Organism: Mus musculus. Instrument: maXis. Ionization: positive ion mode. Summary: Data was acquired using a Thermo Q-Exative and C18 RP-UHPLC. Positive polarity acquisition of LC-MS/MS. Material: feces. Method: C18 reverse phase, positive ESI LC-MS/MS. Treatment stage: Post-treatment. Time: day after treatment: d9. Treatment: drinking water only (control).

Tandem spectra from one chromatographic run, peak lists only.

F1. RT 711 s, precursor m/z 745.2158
strong (>30%): 745.216
weak (<5%): 117.098 186.135 313.216 322.227 351.242 351.743 380.262 389.271 409.288 409.786 438.308 438.807 447.317 467.329 467.835 495.338 496.352 496.855 505.362 525.374 525.876 554.396 563.404 584.417 621.451 679.499 737.537

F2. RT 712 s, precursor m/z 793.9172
strong (>30%): 745.216 793.914
medium (5-30%): 313.221 342.243 438.305 744.882 745.549 745.885 746.216 746.563
weak (<5%): 136.069 169.080 186.143 361.222 409.293 453.328 482.330 491.362 525.370 525.872 621.431 626.434 659.470 660.225 670.497 741.494 745.733 769.006

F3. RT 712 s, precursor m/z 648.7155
strong (>30%): 648.717
medium (5-30%): 206.998 271.168 309.964 381.245 400.284 410.286 438.306 460.325 468.829 469.652 496.350 526.872 533.386 540.376 576.419 577.897 583.433 623.443 644.985 645.220 645.465 645.510 646.536

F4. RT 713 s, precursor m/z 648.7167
strong (>30%): 648.718
medium (5-30%): 99.087 108.089 177.125 258.177 261.150 333.212 343.247 345.228 352.241 373.259 395.775 411.204 443.161 467.323 467.837 482.329 487.339 497.343 504.362 511.366 518.410 555.884 592.447 644.718 645.207 645.248 645.738

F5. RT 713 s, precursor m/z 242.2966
strong (>30%): 142.169 186.231 242.298
medium (5-30%): 45.021 100.116 116.976 130.168 131.170 132.972 134.084 136.067 143.169 144.173 157.980 169.953 184.218 185.222 187.235 192.881 198.235 210.895 212.892 213.136 214.260 228.911 229.111

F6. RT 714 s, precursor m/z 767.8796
strong (>30%): 744.879 745.215 745.549 745.886
medium (5-30%): 90.984 177.131 409.300 438.828 446.801 484.804 496.339 637.409 706.894 729.021 731.943 744.046 746.213 746.645 747.684 754.865 764.243 764.567 764.901 765.197 765.240 765.541 765.791 766.073

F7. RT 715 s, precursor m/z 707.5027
strong (>30%): 163.003 368.912 468.818 490.007 670.738 707.511
medium (5-30%): 89.066 144.084 308.715 345.221 345.718 363.218 421.962 424.707 468.314 480.336 511.366 534.403 540.367 570.413 605.440 607.907 624.125 628.454 670.469 671.276 686.467 692.995

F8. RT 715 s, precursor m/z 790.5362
strong (>30%): 744.878 745.216 745.546 745.883
medium (5-30%): 120.093 245.127 313.221 357.246 401.783 424.787 439.313 444.302 458.323 467.349 482.335 511.355 535.364 563.399 576.904 627.442 695.126 744.959 745.071 746.216 747.768 758.586 765.242 788.296

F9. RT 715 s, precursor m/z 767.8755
strong (>30%): 744.880 745.210 745.547
medium (5-30%): 260.029 331.233 346.262 438.305 567.715 576.908 641.448 668.693 671.225 692.487 718.262 718.758 720.305 744.004 744.677 745.878 746.014 746.214 763.373 764.236 764.549 764.887 765.227 765.564 766.240

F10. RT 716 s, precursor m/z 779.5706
strong (>30%): 779.574
medium (5-30%): 150.099 195.148 208.987 282.886 409.285 438.301 460.328 525.379 561.447 576.469 576.910 605.438 606.442 607.417 612.922 644.311 721.516 725.855 726.207 729.849 740.300 754.868 756.786 759.542 759.908 760.214 777.060

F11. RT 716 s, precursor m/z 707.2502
strong (>30%): 707.251
medium (5-30%): 117.095 158.099 257.863 294.195 396.259 402.266 431.296 464.687 517.028 527.363 561.890 577.740 584.905 604.804 659.477 670.499 670.993 671.215 674.252 700.478 703.348 703.527

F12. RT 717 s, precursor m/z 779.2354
strong (>30%): 779.237
medium (5-30%): 203.080 243.164 313.214 345.238 379.770 386.791 388.255 389.272 431.308 436.173 496.355 519.368 606.433 634.959 710.754 719.216 725.523 730.865 737.532 739.992 742.027 755.583 759.560 759.877 773.554 774.692 777.056

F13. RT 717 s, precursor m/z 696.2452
strong (>30%): 158.970 696.244
medium (5-30%): 157.113 352.243 397.265 417.283 455.977 466.317 474.985 497.847 512.027 555.382 576.417 584.408 606.908 618.778 628.793 634.453 635.458 648.476 657.039 657.538 658.793 659.466 659.993 681.991 692.487 693.741

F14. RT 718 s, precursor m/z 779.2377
strong (>30%): 779.236
medium (5-30%): 409.296 759.889
weak (<5%): 99.087 177.122 228.818 273.177 373.246 380.258 409.788 438.310 438.814 460.318 488.358 489.340 518.351 519.368 563.397 583.306 604.427 634.448 634.519 634.969 679.506 755.911 759.558 767.797 775.384

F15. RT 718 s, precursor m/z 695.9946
strong (>30%): 695.994
medium (5-30%): 90.978 151.092 163.011 179.120 221.018 403.758 421.942 446.316 475.380 517.345 519.875 540.432 555.078 555.893 569.396 607.443 635.438 660.218 661.991 672.019 680.737 681.470 681.742 692.236 692.508 693.466 693.754

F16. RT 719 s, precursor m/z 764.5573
strong (>30%): 744.872 745.218 764.565
medium (5-30%): 157.113 201.136 215.148 255.072 273.181 308.209 313.213 389.264 438.312 447.317 467.838 496.378 505.353 583.416 612.438 641.456 659.482 715.527 716.474 745.399 745.547 745.884 760.551 760.881 762.997

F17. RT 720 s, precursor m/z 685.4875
strong (>30%): 648.710 685.491
medium (5-30%): 151.089 260.172 316.705 367.923 378.256 388.260 389.265 400.938 410.279 436.305 446.822 452.383 453.321 474.690 548.376 569.933 571.997 576.912 605.445 612.453 620.446 661.964 681.751 681.974 682.470 683.782

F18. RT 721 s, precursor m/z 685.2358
strong (>30%): 685.235
medium (5-30%): 89.063 157.130 197.124 226.966 236.813 315.198 324.188 345.211 351.165 366.259 418.266 420.949 425.956 435.963 439.287 496.841 497.341 498.726 509.348 577.408 584.930 585.899 648.737 649.971 657.481 658.985 671.151

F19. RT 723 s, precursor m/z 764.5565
strong (>30%): 764.558
medium (5-30%): 117.096 409.284 438.305 467.328 496.350 737.544 744.882 745.208 745.546
weak (<5%): 175.140 207.094 351.240 467.847 506.363 519.688 524.352 554.401 583.920 612.441 641.461 642.448 670.986 688.764 729.782 730.539 738.534 745.873

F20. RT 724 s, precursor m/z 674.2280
strong (>30%): 674.230
medium (5-30%): 90.984 109.085 115.087 143.099 176.138 359.235 381.255 410.781 417.290 427.171 432.294 438.304 468.339 475.325 488.685 509.016 511.872 533.369 585.423 637.713 649.608 654.120 659.709 660.149 670.707 670.994 671.475

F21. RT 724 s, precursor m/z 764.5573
strong (>30%): 764.558
medium (5-30%): 745.208
weak (<5%): 117.097 151.096 157.110 286.952 351.238 380.263 380.758 389.264 409.290 409.786 438.307 438.809 447.315 467.324 467.832 496.351 505.361 525.880 526.374 554.396 564.404 670.485 679.486 721.770 737.525 744.867

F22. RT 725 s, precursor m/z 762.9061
strong (>30%): 157.110 186.134 247.841 380.262 389.271 408.275 409.284 409.785 438.305 438.805 447.317 467.326 496.350 497.364 525.370 525.873 554.389 554.899 563.392 583.426 612.440 621.449 670.484 680.488 737.531 744.875 759.890 760.218

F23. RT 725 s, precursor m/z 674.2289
strong (>30%): 674.227
medium (5-30%): 90.981 109.081 137.113 197.121 203.077 359.747 363.213 366.247 381.957 409.300 416.300 418.290 419.286 424.792 427.169 429.298 482.315 503.681 532.042 532.363 540.384 555.373 555.886 569.401 669.853 670.736 670.960

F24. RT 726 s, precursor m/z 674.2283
strong (>30%): 674.229
medium (5-30%): 117.096 158.969 175.142 180.115 192.142 319.888 330.203 347.223 388.270 402.279 402.941 410.276 446.299 457.695 467.822 468.359 474.969 479.325 513.681 526.372 528.689 555.389 555.744 629.108 659.705 671.235 671.478

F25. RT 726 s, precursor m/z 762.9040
strong (>30%): 115.083 117.097 157.132 186.132 244.175 273.200 313.208 342.235 380.261 389.269 409.287 410.792 438.312 438.806 439.307 447.311 448.316 458.327 467.331 467.825 525.377 554.904 584.426 612.438 661.467 737.530 759.553 760.876

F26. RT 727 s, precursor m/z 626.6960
strong (>30%): 623.401 624.402 626.694
medium (5-30%): 148.997 221.007 262.038 299.172 313.232 334.120 350.229 351.227 366.744 380.258 389.272 400.769 408.278 431.284 446.805 475.333 492.303 504.843 505.853 511.849 561.104 578.266 622.950 623.188 624.060

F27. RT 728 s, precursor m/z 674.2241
strong (>30%): 674.225
medium (5-30%): 143.094 208.141 210.053 301.222 337.718 351.742 380.267 380.755 396.260 396.940 403.263 425.191 432.275 435.274 440.973 445.980 453.304 477.327 483.340 497.849 504.350 533.867 577.390 656.977 659.736 670.807 672.296

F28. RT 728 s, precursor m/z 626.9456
strong (>30%): 153.054 255.092 351.252 380.253 421.942 433.300 459.465 521.731 533.369 547.376 591.418 610.315 623.399 624.409 625.331 625.416
medium (5-30%): 221.020 291.043 307.257 310.219 321.165 373.248 395.275 415.162 448.995 487.119 523.403 613.433

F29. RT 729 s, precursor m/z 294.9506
strong (>30%): 115.968 117.963
medium (5-30%): 85.047 92.983 116.979 121.966 128.151 133.981 140.144 145.067 145.127 147.957 155.098 158.973 159.976 170.197 172.096 203.090 211.955 213.948 214.147 229.963 231.147 247.982 249.976 254.149 265.136 267.169

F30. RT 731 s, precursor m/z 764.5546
strong (>30%): 764.554
weak (<5%): 117.095 157.110 175.140 380.259 389.265 409.282 410.286 438.304 438.806 447.309 458.314 467.326 467.828 496.344 496.849 497.854 505.353 525.369 525.870 554.401 583.415 584.415 612.440 612.940 621.440 679.483 737.527

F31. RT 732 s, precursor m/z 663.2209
strong (>30%): 663.221
medium (5-30%): 115.079 133.088 175.142 315.197 351.741 373.252 375.209 382.919 395.758 401.939 408.784 416.286 425.298 431.296 432.800 435.095 440.694 447.435 467.301 498.346 518.367 524.364 569.384 621.436 626.954 660.478 661.461

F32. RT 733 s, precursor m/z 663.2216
strong (>30%): 663.218
medium (5-30%): 117.098 147.926 151.101 158.972 273.195 366.247 397.278 401.267 409.283 453.312 460.306 475.823 477.346 479.682 490.333 497.358 554.391 562.381 623.624 627.938 648.709 649.089 649.459 659.534

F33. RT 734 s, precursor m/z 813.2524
strong (>30%): 764.549 764.895 813.256
medium (5-30%): 115.082 321.208 331.236 343.217 361.229 409.290 416.281 511.368 525.402 540.898 545.402 555.383 583.418 625.834 692.680 721.531 764.217 764.650 765.223 765.370 765.556 777.038 778.885 779.973 810.117

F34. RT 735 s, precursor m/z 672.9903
strong (>30%): 301.215 316.200 322.220 327.244 337.865 348.898 373.257 380.779 403.775 407.266 407.936 409.281 410.280 427.745 431.292 438.801 446.305 459.977 484.325 489.334 496.357 525.380 532.714 533.870 540.355 547.367 585.747 611.087

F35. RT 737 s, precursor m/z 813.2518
strong (>30%): 764.554 764.886 813.249
medium (5-30%): 166.146 215.157 328.211 337.222 351.747 364.238 366.252 424.789 437.802 511.357 525.383 554.404 654.487 656.477 685.472 718.559 755.013 764.211 765.207 765.546 765.900 766.560 797.581 807.499 808.148

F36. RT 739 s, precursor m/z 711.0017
strong (>30%): 90.979 175.047 397.931 528.015 562.903 585.404 642.445 674.456 707.998 708.136 708.719 711.000
medium (5-30%): 175.133 382.845 389.250 400.783 426.273 503.355 531.369 534.352 540.368 547.278 599.441 615.453 674.519 674.983 708.511 708.591

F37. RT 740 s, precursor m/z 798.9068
strong (>30%): 798.910
medium (5-30%): 99.084 208.801 221.007 266.188 320.061 321.361 344.215 350.228 380.255 388.133 409.293 438.296 438.812 460.339 461.315 488.326 491.058 518.857 525.866 547.883 583.405 699.723 722.007 732.761 758.890 775.541 780.527

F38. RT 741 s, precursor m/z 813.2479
strong (>30%): 764.546 813.251
medium (5-30%): 186.127 273.256 313.209 386.251 389.262 395.254 409.285 415.785 420.958 437.327 438.304 482.321 489.341 547.421 547.853 570.388 583.394 590.440 598.418 680.255 737.548 764.221 764.879 765.216 765.548 810.591

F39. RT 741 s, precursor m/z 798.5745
strong (>30%): 798.572
medium (5-30%): 90.979 103.075 116.080 150.102 157.124 186.132 243.174 273.703 293.009 335.220 342.230 373.750 400.266 402.261 460.312 496.361 518.352 525.876 547.378 554.711 574.393 662.961 710.258 722.004 778.893 780.064 793.828

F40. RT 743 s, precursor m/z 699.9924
strong (>30%): 699.992
medium (5-30%): 90.982 172.113 201.134 343.732 374.238 378.249 387.749 409.767 419.202 424.284 454.805 482.317 489.331 503.336 503.693 506.338 527.366 540.377 588.582 605.922 661.477 663.454 680.997 692.217 696.266 696.487 697.512

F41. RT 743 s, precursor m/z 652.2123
strong (>30%): 652.211
medium (5-30%): 104.063 177.023 228.978 256.047 398.026 400.772 402.273 409.280 417.276 424.777 459.980 467.833 487.334 515.091 517.122 517.407 518.366 518.860 541.369 553.055 554.894 562.384 583.912

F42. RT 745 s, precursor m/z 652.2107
strong (>30%): 652.211
medium (5-30%): 117.099 197.123 249.075 313.213 316.787 329.215 358.233 379.306 382.134 395.261 402.780 405.271 435.953 446.312 466.806 467.337 474.656 496.341 497.844 525.367 583.401 583.922 629.440 633.992 634.448 647.954 648.191

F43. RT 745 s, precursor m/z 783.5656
strong (>30%): 783.570
medium (5-30%): 157.129 171.056 186.135 280.844 371.252 389.259 409.780 429.305 438.811 439.305 447.307 467.331 496.386 525.371 679.468 710.525 737.535 764.221 764.565 764.881 765.098 765.225 772.611 781.037
weak (<5%): 116.080 273.218 331.230

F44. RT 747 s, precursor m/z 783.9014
strong (>30%): 783.901
medium (5-30%): 247.850 438.303 447.313 555.397 583.421 764.555
weak (<5%): 166.136 215.160 235.169 325.225 345.235 380.265 389.271 390.274 409.781 467.833 524.359 525.376 612.435 632.447 640.220 699.693 731.676 748.027 748.479 764.216 781.543

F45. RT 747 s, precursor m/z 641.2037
strong (>30%): 639.385 641.204
medium (5-30%): 90.974 99.084 101.946 158.972 269.075 277.218 289.001 310.223 340.974 351.241 415.953 417.290 435.285 460.323 486.304 489.009 495.345 496.364 503.369 510.360 533.868 591.912 595.419 605.434 632.887 637.953

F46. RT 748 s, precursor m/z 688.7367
strong (>30%): 688.735
medium (5-30%): 170.971 171.119 176.088 231.153 254.983 380.759 381.245 386.225 387.927 403.256 410.771 446.293 449.986 468.819 478.332 518.843 576.393 576.913 591.902 613.759 615.804 629.445 652.450 653.222 678.087 685.505 685.822

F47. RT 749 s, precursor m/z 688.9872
strong (>30%): 688.986
medium (5-30%): 176.139 243.187 263.174 315.203 330.209 349.220 373.762 389.251 409.217 446.799 455.319 468.306 483.340 518.331 518.391 561.739 584.929 599.914 613.453 620.440 622.526 629.779 642.580 655.505 667.166 674.214 687.118

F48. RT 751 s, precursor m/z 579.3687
strong (>30%): 579.367
medium (5-30%): 155.040 158.969 184.077 196.149 205.012 210.067 249.049 255.084 277.926 291.144 298.013 311.137 327.314 341.227 341.991 343.032 345.207 352.250 361.179 375.262 441.267 445.140 445.333 453.242 490.358 535.276 577.382

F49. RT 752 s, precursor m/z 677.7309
strong (>30%): 677.731
medium (5-30%): 133.096 227.062 233.015 303.186 321.200 346.195 364.242 401.273 409.289 410.794 412.279 417.275 427.181 464.990 466.321 473.165 490.838 508.021 509.017 525.834 554.426 571.077 591.412 605.423 628.108 649.481 674.245

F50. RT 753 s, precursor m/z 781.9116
strong (>30%): 233.183 351.242 380.254 389.261 409.284 429.299 438.301 438.805 447.312 448.319 467.330 467.830 496.346 496.845 497.360 525.366 525.870 554.386 555.389 563.380 583.412 601.428 612.435 680.480 737.528 739.526 775.281 779.266

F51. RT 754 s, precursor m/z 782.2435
strong (>30%): 157.122 175.139 313.206 331.219 342.226 371.252 371.758 380.262 400.274 409.285 429.301 438.310 467.826 495.333 495.837 496.342 496.843 525.369 554.879 563.393 574.912 583.396 612.429 641.457 670.976 679.499 758.954 778.868
